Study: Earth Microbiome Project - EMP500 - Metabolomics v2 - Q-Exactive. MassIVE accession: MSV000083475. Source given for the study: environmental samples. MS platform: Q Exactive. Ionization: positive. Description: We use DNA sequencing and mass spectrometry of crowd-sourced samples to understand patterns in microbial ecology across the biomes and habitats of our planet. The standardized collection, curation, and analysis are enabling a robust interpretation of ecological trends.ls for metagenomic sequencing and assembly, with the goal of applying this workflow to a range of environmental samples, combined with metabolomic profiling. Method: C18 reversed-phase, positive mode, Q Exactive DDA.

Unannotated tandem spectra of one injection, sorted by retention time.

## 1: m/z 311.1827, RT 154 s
311.1823	1000
293.1723	95
263.1616	72
150.0540	72
86.0962	58
164.0711	54
265.7885	45
279.7464	43
65.9695	42
137.0598	41
97.8877	39
56.0211	36

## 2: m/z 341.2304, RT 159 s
341.2290	1000
263.0694	215
86.0965	67
93.8763	47
58.9086	45

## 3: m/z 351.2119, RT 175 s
351.2147	1000
86.0964	164
70.0653	124
275.7484	79
84.1197	78
204.2331	73
133.9387	68
56.9296	50

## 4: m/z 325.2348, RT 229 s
325.2346	1000
297.0940	56
277.9542	47
81.0700	42
147.1165	38
255.8894	36
95.0855	34
239.2394	33

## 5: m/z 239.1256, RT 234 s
239.1253	1000
109.1014	27
111.0246	24
114.1412	22
52.0759	21

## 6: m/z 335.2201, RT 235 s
335.2179	1000
125.0832	114
271.2064	67
315.1324	65
253.1975	63
95.0854	60
292.0969	58
317.2101	57
241.9666	56
129.9671	52
94.0016	50
180.2002	49
170.1552	48

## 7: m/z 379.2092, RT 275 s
379.2084	1000
84.0807	90
159.1170	87
109.1005	78
81.0700	75
95.0852	74
145.1015	69
133.1015	65
107.0854	55
316.2001	50
361.2896	46
253.1955	46
69.0702	41
341.3288	40
169.1013	40
131.0853	39
99.0800	39
222.1351	35
143.0860	34
111.8400	33
105.0691	33
119.0858	32

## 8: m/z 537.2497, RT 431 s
537.2475	1000
478.2319	133
81.0701	89
353.3829	78
117.0549	75
415.4622	74
145.1410	70

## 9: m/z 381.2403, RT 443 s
381.2396	1000
331.2625	130
349.2750	129
81.0701	74
121.1011	66
95.0749	58
145.1008	58
95.0855	56
105.0697	55
358.9607	55
363.2880	53
280.7297	51
125.0314	50
57.0705	48
71.0858	48
123.0803	48
335.2521	47
217.7692	45
88.9089	40
137.0471	40
70.8778	38

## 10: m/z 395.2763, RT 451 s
395.2766	1000
95.0855	207
171.1162	157
197.1326	123
69.0704	119
109.1006	116
57.0705	113
335.2551	100
145.1020	97
185.1326	95
253.1950	92
107.0860	90
81.0699	83
245.0470	76
123.1167	75
133.8906	73
92.9778	71
89.9635	61
84.0818	60
55.0545	54

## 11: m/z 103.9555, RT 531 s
62.9294	1000
58.0655	89
60.0812	51

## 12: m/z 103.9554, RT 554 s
62.9294	1000
58.0656	113
60.0811	67
99.8878	57

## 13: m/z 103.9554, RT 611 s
62.9294	1000
86.7377	71
80.1718	70
71.8202	67
58.4392	61
70.0164	53

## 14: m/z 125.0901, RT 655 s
125.0903	1000
84.0446	52
89.8666	51
51.0371	48
59.0128	45
64.0178	44
54.0145	44

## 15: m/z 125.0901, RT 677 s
125.0902	1000
57.0797	54

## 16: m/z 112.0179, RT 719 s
70.9421	1000
89.0020	733
88.9524	478
98.0072	394
106.9629	103
88.0043	76
71.9405	60
97.0096	48

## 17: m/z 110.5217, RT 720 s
87.0041	1000
88.0042	181
77.9989	116
97.0095	95
96.0093	88
72.9374	51

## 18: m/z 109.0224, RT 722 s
87.0041	1000
86.0065	793
67.9352	349
77.9989	107
96.0092	97
77.0013	94
95.0117	78
72.9374	74
90.9477	59

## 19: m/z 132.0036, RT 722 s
72.9374	1000
113.9637	607
90.9477	482
122.0192	477
88.0043	417
90.9033	281
97.0095	256
99.0033	238
62.9295	216
89.0020	200
121.9661	183
98.0073	104
108.9583	94
115.9641	76
73.0287	31

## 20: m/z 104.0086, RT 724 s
97.0077	1000
62.9295	360
78.9972	169
99.0033	80
60.9869	78

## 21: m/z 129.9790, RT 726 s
87.0041	1000
113.9637	271
77.9989	129
96.0093	109
88.9526	88
86.0064	57
70.9421	45
111.9683	40
97.0077	31

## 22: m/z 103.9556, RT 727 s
97.0076	1000
62.9294	254
78.9972	204
60.9869	83
99.0032	75

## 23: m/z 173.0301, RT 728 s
150.0141	1000
122.0192	600
149.9405	219
99.0033	128
132.0034	126
90.9032	107
131.9295	85
131.9746	65

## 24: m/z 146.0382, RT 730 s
122.0192	1000
123.0229	704
123.9644	691
124.0149	372
121.9660	216
122.9694	166
97.0074	151
118.9674	109
62.9295	80
64.9276	72
104.9079	64
105.9538	63
102.9895	50
142.0256	44
122.9622	41
78.9975	38
93.9841	34

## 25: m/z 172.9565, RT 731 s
150.0141	1000
122.0192	537
149.9402	180
132.0034	136
99.0032	102
131.9742	66
131.9297	64
90.9034	58
149.9844	51
97.0077	32

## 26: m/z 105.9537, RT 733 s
64.9276	1000
97.0076	858
78.9971	171
99.0033	95
60.9869	77
64.9552	76
68.9746	42
90.9468	40
57.0463	35

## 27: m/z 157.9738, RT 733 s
125.0026	1000
106.9920	438
97.0076	377
78.9973	85
116.9617	76
115.9642	61
74.9377	55
134.9720	45
111.9684	42
102.0914	40
129.9786	34
